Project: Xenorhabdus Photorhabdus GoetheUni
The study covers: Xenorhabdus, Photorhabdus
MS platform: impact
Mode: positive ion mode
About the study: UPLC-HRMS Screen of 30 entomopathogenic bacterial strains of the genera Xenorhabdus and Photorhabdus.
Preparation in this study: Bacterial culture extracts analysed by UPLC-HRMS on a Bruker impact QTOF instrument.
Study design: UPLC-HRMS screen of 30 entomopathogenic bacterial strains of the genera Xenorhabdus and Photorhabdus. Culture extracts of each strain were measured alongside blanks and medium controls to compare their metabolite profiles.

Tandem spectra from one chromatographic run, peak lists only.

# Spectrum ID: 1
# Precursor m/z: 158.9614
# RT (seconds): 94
m/z;Relative intensity
95.0446;206
95.9292;163
97.0105;43
97.0696;141
97.8846;49
98.9547;119
104.0466;190
112.0874;119
115.0522;749
116.0507;244
117.0551;602
118.9353;92
126.9683;282
127.0846;157
130.0655;652
131.0682;195
131.9846;185
134.0815;190
141.0688;168
143.0747;380
144.0203;60
144.0803;999
145.0854;261
146.0695;244
146.0891;109
156.0650;299

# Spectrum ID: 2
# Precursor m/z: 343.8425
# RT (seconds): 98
m/z;Relative intensity
95.0832;70
98.0578;48
102.0547;61
102.0893;64
110.0695;999
115.0517;46
120.0798;164
127.0857;62
129.1002;225
130.0620;104
130.0842;62
147.1132;54
153.0624;49
155.0901;69
175.1027;66
195.1124;45
211.1076;51
217.1327;68
226.1268;80
240.1251;115
244.1640;259
274.1545;72
284.1375;81
288.1486;56
289.1535;44
306.1460;59
313.1245;40
313.1853;60
326.1606;45

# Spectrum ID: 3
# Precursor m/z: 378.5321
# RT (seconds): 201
m/z;Relative intensity
101.1037;270
110.0696;300
111.0732;336
116.0694;630
120.0787;297
129.1008;936
136.0737;348
147.1105;272
166.0614;236
167.0817;330
171.1143;260
175.1165;230
186.1244;418
195.0767;227
217.1313;248
226.1184;233
226.1539;321
229.0979;257
233.1280;999
244.1257;270
244.1647;515
259.0759;339
261.1245;711
262.1286;263
265.1469;230
279.1329;472
313.1405;312
337.1867;230
342.1852;230
363.1770;463
366.6859;236
371.1995;272
374.8683;363
375.1912;354
376.1859;539
376.2172;236

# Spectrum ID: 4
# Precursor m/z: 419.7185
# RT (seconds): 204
m/z;Relative intensity
101.0689;44
110.0691;145
115.0850;46
120.0798;59
127.1475;213
129.1012;102
136.0745;232
137.0748;96
144.1182;40
149.0224;999
150.0254;86
181.0997;63
217.1184;98
229.1521;55
233.1673;51
240.1060;44
244.1318;85
249.1493;43
275.1649;75
293.1712;44
330.6795;78
334.1801;71
355.1764;53
364.1844;42
370.1908;46
403.6912;51
408.2122;49
417.2136;53
417.7386;73
419.7241;42

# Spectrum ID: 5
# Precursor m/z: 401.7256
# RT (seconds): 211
m/z;Relative intensity
129.1008;115
130.0483;89
136.0744;252
147.0752;339
181.1331;74
183.1486;48
227.1025;171
233.1284;69
244.1288;999
245.1317;113
261.1232;111
281.1971;85
299.2072;316
396.2596;95

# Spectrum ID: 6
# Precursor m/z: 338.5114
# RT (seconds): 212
m/z;Relative intensity
104.0512;147
110.0694;552
115.0844;86
120.0789;132
129.1007;344
130.0488;140
130.0845;149
143.1167;936
144.1215;78
147.0753;297
147.1115;233
155.0933;61
171.1120;286
184.1073;143
198.1037;58
217.1329;186
226.1271;299
226.1560;159
227.1025;86
233.1291;168
240.1245;169
244.1287;909
244.1653;999
245.1300;230
245.1692;98
247.1329;77
250.1278;62
261.1235;176
266.1609;104
274.1531;179
288.1509;52
298.1541;116
312.1528;227
313.1888;73

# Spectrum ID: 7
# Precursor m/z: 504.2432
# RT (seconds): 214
m/z;Relative intensity
102.0534;157
110.0695;999
111.0717;102
115.0857;44
120.0796;67
129.0999;274
130.0479;50
130.0851;45
138.0660;63
147.1106;117
148.0585;84
155.0905;103
168.1145;52
182.1101;79
217.1190;61
226.1548;107
238.1190;65
244.1270;81
244.1649;556
245.1262;114
245.1679;79
248.1494;75
258.1475;51
259.0927;69
261.0919;60
261.1229;46
266.1619;101
281.0427;89
298.1552;73
312.1538;56
315.1745;46
371.6922;76
377.1958;84
386.1898;46
434.2090;45
488.2841;47

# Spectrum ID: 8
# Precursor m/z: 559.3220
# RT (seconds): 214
m/z;Relative intensity
102.0535;129
107.0482;72
110.0690;165
112.0742;77
112.0914;75
120.0798;108
127.0367;68
129.0994;164
133.0576;72
136.0744;132
166.0596;63
190.0777;64
203.1022;145
216.1354;61
217.1184;999
218.1220;211
227.1023;77
231.0959;129
240.1312;87
244.1283;240
244.1675;63
266.1453;64
282.1294;57
290.0762;77
294.1438;66
302.1626;72
330.2028;57
363.1768;62
411.1046;72
456.5222;76
490.2520;72
499.6079;70
507.2659;181
507.7704;173
556.7770;72
557.2850;59

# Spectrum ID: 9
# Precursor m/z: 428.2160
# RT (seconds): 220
m/z;Relative intensity
101.0694;58
183.1484;42
217.1181;291
269.1068;87
296.1604;92
302.1444;55
314.1712;198
314.8322;68
315.1696;46
323.8290;45
324.6555;48
356.1791;99
366.1740;57
380.1716;479
380.6731;188
381.1727;59
397.1650;51
422.2139;999
422.8814;268
423.2143;72
428.2164;100

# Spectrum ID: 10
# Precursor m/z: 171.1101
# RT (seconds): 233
m/z;Relative intensity
103.0552;50
104.0479;49
109.0991;61
110.0162;43
110.0794;43
110.9743;57
112.9891;77
115.0525;644
118.0636;72
119.9088;42
121.0833;50
122.0814;44
124.0721;46
124.1010;64
140.0488;100
141.0496;86
142.0647;64
149.0462;42
149.1022;41
158.0643;41
167.0504;49
168.0680;128
169.0764;999

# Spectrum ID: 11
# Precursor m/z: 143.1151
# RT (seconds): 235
m/z;Relative intensity
98.9527;195
99.0962;218
100.9386;230
101.0346;172
102.0340;258
104.0474;184
105.0423;276
106.0638;304
108.9506;126
111.0428;218
113.9438;57
115.0541;982
116.0504;92
116.9611;178
117.0549;517
117.0680;195
118.0728;230
118.9436;161
120.0461;178
121.0455;126
122.9656;103
127.9734;63
128.0483;999
129.0453;700
129.1008;75
130.0387;201
136.9590;149

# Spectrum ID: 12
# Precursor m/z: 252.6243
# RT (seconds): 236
m/z;Relative intensity
103.0524;127
105.0682;79
109.0603;44
110.0696;439
115.0864;41
120.0425;44
120.0795;999
121.0629;90
121.0766;46
129.1016;60
138.0636;78
144.0791;41
147.1116;42
156.0769;49
166.0614;129
167.0912;45
178.1344;47
193.1003;53
234.1212;65
249.0891;41

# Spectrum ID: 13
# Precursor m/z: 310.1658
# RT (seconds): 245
m/z;Relative intensity
104.0510;833
105.0539;47
120.0792;120
129.1010;194
130.0853;101
147.1119;241
217.1338;234
226.1551;134
244.1655;999
245.1295;105
245.1488;85
245.1687;119
251.1210;47
279.1165;43
286.1666;70

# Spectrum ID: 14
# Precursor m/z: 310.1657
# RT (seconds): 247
m/z;Relative intensity
101.1056;48
104.0512;858
106.0466;43
120.0792;119
129.1011;145
130.0850;108
147.1116;248
217.1329;260
226.1551;103
244.1654;999
245.1288;109
245.1489;83
245.1682;118
251.1212;43
286.1656;46
300.1710;42

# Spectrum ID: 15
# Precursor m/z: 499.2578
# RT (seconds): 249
m/z;Relative intensity
110.0702;45
129.1012;58
183.1492;43
211.1441;89
217.1180;459
244.1303;99
296.1597;59
314.1707;999
315.1737;152
328.6795;173
329.1802;50
342.6790;63
346.1501;47
390.7514;46
391.2020;102
474.2100;250
475.2114;65
490.2550;115
490.7560;86
499.2612;67

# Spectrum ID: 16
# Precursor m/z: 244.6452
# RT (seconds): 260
m/z;Relative intensity
98.0582;917
99.0545;207
106.0715;202
110.0700;529
116.0465;131
116.0695;158
120.0803;999
121.0832;461
128.0642;129
130.0473;161
130.0843;146
135.9434;131
139.0853;248
141.1426;149
146.0578;231
152.0694;120
153.1022;155
154.0712;430
166.0603;207
168.0779;164
175.0825;164
188.1205;161
201.1841;196
202.0781;120
213.1019;202
213.1174;131
215.1159;222
217.1317;134
223.0894;312
223.1684;123
225.1613;123
229.1340;140
232.1391;184
235.1221;283
241.1330;131
242.0999;126

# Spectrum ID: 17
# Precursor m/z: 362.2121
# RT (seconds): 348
m/z;Relative intensity
109.0753;53
110.0695;999
116.0692;237
120.0795;57
129.1017;44
136.0856;293
138.0659;60
147.0542;53
164.0814;44
169.1340;44
178.1330;181
183.1488;47
211.1431;73
223.1544;439
229.1548;155
249.1690;91
251.1498;347
258.0918;42
263.1393;157
277.1654;116
278.1668;44
285.1314;93

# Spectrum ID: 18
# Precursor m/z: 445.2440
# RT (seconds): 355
m/z;Relative intensity
127.0852;61
136.0746;988
137.0774;83
155.0807;212
217.1332;323
218.1365;40
229.1545;999
230.1574;111
235.1439;968
236.1473;114
245.1286;403
252.1344;47
263.1388;385
264.1429;63
286.1757;264
314.1795;106
337.2230;49
360.1921;77
371.2076;42
379.6977;41
383.2290;808
384.2319;167
399.2026;408
400.2061;92

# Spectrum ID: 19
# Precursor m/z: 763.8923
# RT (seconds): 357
m/z;Relative intensity
147.0748;46
215.1391;43
229.1551;61
230.1133;176
244.1288;999
245.1314;152
326.2073;55
337.2220;41
360.1924;70
365.2187;54
507.2595;55
538.3618;48
581.7949;42
594.3251;42
609.3386;48
656.3239;49
761.3569;46
763.8992;48

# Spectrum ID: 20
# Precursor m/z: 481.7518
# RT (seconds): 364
m/z;Relative intensity
116.0694;45
120.0794;999
121.0826;69
130.0639;254
143.1167;90
171.1130;126
217.1337;113
223.1076;564
224.1108;62
227.1031;142
230.1134;356
231.1174;43
245.1281;112
268.1657;52
326.1712;162
337.2231;63
359.1828;53
365.2178;90
370.7024;57
415.2318;43
419.7282;45
444.2365;48
471.2245;113

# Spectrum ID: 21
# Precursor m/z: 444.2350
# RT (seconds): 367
m/z;Relative intensity
110.0690;107
116.0692;675
129.1013;75
133.0842;73
136.0749;608
137.0765;80
155.0800;161
167.0814;86
183.1485;130
201.1240;150
211.1453;83
217.1328;206
229.1542;999
230.1142;95
230.1588;172
235.1439;546
236.1471;193
244.1284;256
245.1285;233
252.1278;76
263.1391;300
271.1490;100
286.1797;115
314.1834;111
314.6848;109
318.6873;100
326.2058;80
331.6690;72
346.1280;81
383.2307;459
384.2326;110
399.2025;282
400.2063;124
435.2109;80
441.2970;843
442.3044;301

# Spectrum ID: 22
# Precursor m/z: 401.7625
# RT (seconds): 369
m/z;Relative intensity
110.0699;146
116.0689;182
120.0784;50
132.1005;117
166.0617;74
183.1486;128
211.1446;120
223.1549;128
229.1544;999
230.1577;163
233.1380;46
234.1239;96
251.1500;590
252.1510;87
261.1354;50
279.1460;54
324.2279;46
336.2139;80
362.1796;70
364.2339;337
365.2381;91
376.1976;214

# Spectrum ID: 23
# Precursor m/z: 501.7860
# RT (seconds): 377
m/z;Relative intensity
120.0791;49
136.0747;226
155.0808;97
183.1498;61
185.1646;429
186.1682;43
213.1593;443
214.1627;49
217.1335;138
229.1546;999
230.1578;107
244.1296;73
245.1285;158
261.1235;64
286.1750;201
337.2240;42
376.2230;149
377.2245;42
383.2291;647
384.2324;124
387.7144;52
395.7107;65
399.2023;210
400.2046;41
408.1905;68
436.2391;51
473.2761;75
501.7875;150

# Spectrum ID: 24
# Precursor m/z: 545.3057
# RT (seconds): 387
m/z;Relative intensity
104.0512;46
110.0693;80
116.0691;999
117.0733;67
120.0791;75
127.0852;202
155.0810;318
156.0851;55
183.1497;65
200.1383;126
201.1234;79
211.1433;77
228.1345;92
229.1539;379
230.1572;60
244.1289;110
255.1129;228
263.1398;76
283.1064;212
296.1939;55
300.1904;53
302.1490;117
316.6913;47
326.2062;174
327.2092;58
360.1940;130
380.1578;109
383.2307;73
422.2381;70
430.2480;96
461.2852;78
472.7894;135
473.7897;55
486.7887;97
487.2908;46
511.2527;78

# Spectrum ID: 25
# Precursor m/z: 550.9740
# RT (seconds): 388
m/z;Relative intensity
116.0702;613
130.0622;113
169.1301;122
186.1246;113
200.1393;309
211.1443;140
213.0844;139
213.1585;253
215.1401;129
228.1355;351
229.1547;999
230.1132;396
230.1586;118
244.1281;537
283.1067;127
326.2067;462
327.2088;176
360.1915;193
363.7155;109
364.2155;109
365.2159;108
383.2298;387
385.1852;109
415.7145;118
432.1980;125
441.7571;120
454.7504;122
455.2695;118
463.7570;139
512.2547;129
533.2392;211
546.8108;141
547.2967;174
547.3236;137
547.9680;118
549.3023;241

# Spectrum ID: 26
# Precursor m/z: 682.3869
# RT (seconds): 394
m/z;Relative intensity
116.0694;55
215.1378;47
226.1201;45
229.1544;172
230.1126;108
244.1296;62
245.1135;83
263.1390;138
324.1805;49
326.2077;109
344.1845;72
360.1920;999
361.1946;164
453.2461;69
459.2592;46
545.7964;40
558.3298;100
583.3258;53
615.3458;41
638.3514;55
645.8606;43
653.3595;250
654.3611;90
679.3492;42
682.3848;92

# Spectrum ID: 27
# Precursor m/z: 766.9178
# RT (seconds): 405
m/z;Relative intensity
120.0782;41
169.1346;123
199.1081;60
215.1398;41
227.1021;155
229.1542;93
244.1294;62
245.1120;97
245.1286;59
296.1978;47
310.1401;106
342.1815;55
344.1822;999
345.1849;164
381.2132;167
409.2086;410
410.2108;108
455.2670;48
472.2398;63
472.2919;46
480.2820;99
481.2854;48
508.2768;622
509.2789;200
527.2839;82
555.3282;40
583.3253;423
584.3290;183
607.3463;571
607.3978;42
608.3460;169

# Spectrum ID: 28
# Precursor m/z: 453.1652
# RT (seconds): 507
m/z;Relative intensity
105.0045;101
109.1027;104
113.0587;120
114.0910;137
116.0683;120
119.0852;106
124.0801;492
129.9892;101
131.0865;300
133.0621;137
133.0844;341
142.9406;140
144.1082;232
145.0845;106
146.0903;148
155.0996;120
160.0567;120
166.0544;104
170.0783;112
171.1346;131
172.1101;104
177.1132;182
184.8902;249
185.0769;311
188.0875;185
199.0929;143
202.1164;207
210.1874;131
211.1598;131
230.8925;109
245.0979;123
315.1762;115
350.8721;137
417.3684;120
419.2445;126
453.1703;999

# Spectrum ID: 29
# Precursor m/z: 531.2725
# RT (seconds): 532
m/z;Relative intensity
102.0657;100
119.0843;999
120.0880;119
124.0799;56
131.0876;70
133.0640;99
133.0849;145
135.0792;45
177.1121;59
263.1277;112

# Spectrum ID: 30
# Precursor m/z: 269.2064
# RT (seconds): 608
m/z;Relative intensity
95.0481;122
95.0836;97
96.0492;128
97.0947;103
98.9829;999
99.0791;103
105.0679;244
107.0823;119
109.0644;125
115.0569;106
120.0851;103
121.0254;103
121.9910;91
122.0587;200
125.0199;103
130.0681;100
131.0387;169
136.9271;97
137.1079;119
142.9522;112
143.0852;131
144.0791;190
164.8689;97
169.0826;94
171.0219;128
177.1646;153
178.9945;128
191.0703;97
197.1179;234
211.1319;206
224.1413;112
226.0407;97
250.2120;112
256.2039;94
267.1956;500
269.2081;362

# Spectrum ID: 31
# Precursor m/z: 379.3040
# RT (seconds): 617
m/z;Relative intensity
95.0836;173
97.0973;211
107.9647;324
113.9631;448
115.9636;556
116.9818;184
117.0900;194
119.0815;221
121.0982;194
122.0598;232
122.1025;211
124.1177;221
133.0863;999
141.1126;167
143.9870;221
148.0187;205
157.0846;292
157.1201;205
158.9671;243
169.0584;275
181.9370;275
183.9680;211
194.1165;297
201.0037;162
221.1104;205
222.9495;189
225.1656;221
239.1503;330
247.2345;243
270.0239;184
290.1751;227
320.0666;184
339.1600;481
345.2155;178
358.2497;184
377.1724;221

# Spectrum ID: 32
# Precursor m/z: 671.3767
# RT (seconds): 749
m/z;Relative intensity
98.0692;55
112.0853;233
119.0841;176
141.1124;999
142.1150;70
263.1275;47
531.2729;135
532.2776;43

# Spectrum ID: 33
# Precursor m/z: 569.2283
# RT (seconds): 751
m/z;Relative intensity
95.0834;21
107.9653;26
109.1055;10
124.0813;10
129.9833;12
133.0819;17
140.0680;12
158.9638;107
183.1083;11
185.0793;64
186.0931;11
193.1963;13
197.9831;10
226.9516;170
234.9985;11
243.9397;21
244.2238;10
252.9680;13
263.1243;13
272.1717;13
282.9884;12
294.8915;10
313.2714;10
320.8604;12
332.8303;10
349.3073;11
350.0930;13
362.9266;15
371.2267;53
409.2194;13
414.1459;10
421.1420;10
493.7545;19
532.2958;10
539.3557;15
569.2305;999

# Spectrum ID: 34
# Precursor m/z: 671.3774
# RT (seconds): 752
m/z;Relative intensity
98.0693;48
112.0852;196
119.0843;171
141.1122;999
142.1161;54
263.1290;50
267.1219;58
323.1854;72
531.2747;152
532.2763;40

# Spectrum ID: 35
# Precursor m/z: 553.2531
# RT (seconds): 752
m/z;Relative intensity
111.0432;26
112.0860;26
119.0841;510
120.0872;207
121.0895;23
133.0641;69
134.0666;36
135.0804;46
158.9650;68
226.9514;26
263.1285;86
264.1307;42
265.1324;24
412.1854;35
419.1795;22
553.2562;999

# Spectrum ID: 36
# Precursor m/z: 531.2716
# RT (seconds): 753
m/z;Relative intensity
95.0831;55
111.0427;56
119.0841;999
120.0866;140
129.9859;79
133.0626;158
141.1125;55
207.1017;45
263.1303;142

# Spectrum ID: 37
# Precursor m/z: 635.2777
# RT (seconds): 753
m/z;Relative intensity
304.2607;248
353.2665;999
354.2700;220
633.4564;77
635.2804;870

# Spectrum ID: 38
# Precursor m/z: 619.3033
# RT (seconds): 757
m/z;Relative intensity
116.0786;11
119.0842;164
133.0672;13
143.1059;11
145.0679;12
147.0477;13
165.1010;12
177.1107;16
205.1039;21
212.1324;13
252.8936;12
270.9005;15
282.2870;12
283.3158;20
288.9225;18
290.1450;18
291.1514;19
298.9184;12
313.1686;13
313.2745;22
324.0002;12
334.2338;16
337.2932;22
341.1167;19
353.2659;22
410.1720;12
441.2127;13
485.2370;25
486.2411;16
557.4624;14
598.3303;17
601.2925;40
609.8922;12
615.1962;13
617.2881;19
619.3072;999

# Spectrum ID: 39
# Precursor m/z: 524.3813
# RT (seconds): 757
m/z;Relative intensity
95.0832;110
109.0985;64
239.2363;450
240.1286;155
240.2393;67
241.0220;109
241.1264;57
313.2739;476
314.2785;99
327.2015;109
331.2833;42
353.2659;52
357.7476;55
358.7464;43
359.2451;999
359.7453;402
360.2428;405
360.7449;134
361.2450;86
387.2036;152
389.2005;53
405.2145;129
407.2118;53
408.2133;41
461.2423;80
479.2510;133
480.2527;46
481.2476;64
524.3851;41

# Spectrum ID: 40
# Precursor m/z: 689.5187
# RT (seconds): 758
m/z;Relative intensity
239.2364;67
313.2734;92
353.2661;698
354.2693;999
355.2718;562
356.2754;59
359.2447;260
359.7462;115
360.2435;141
360.7436;42
524.3835;78
524.8837;51
525.3824;59
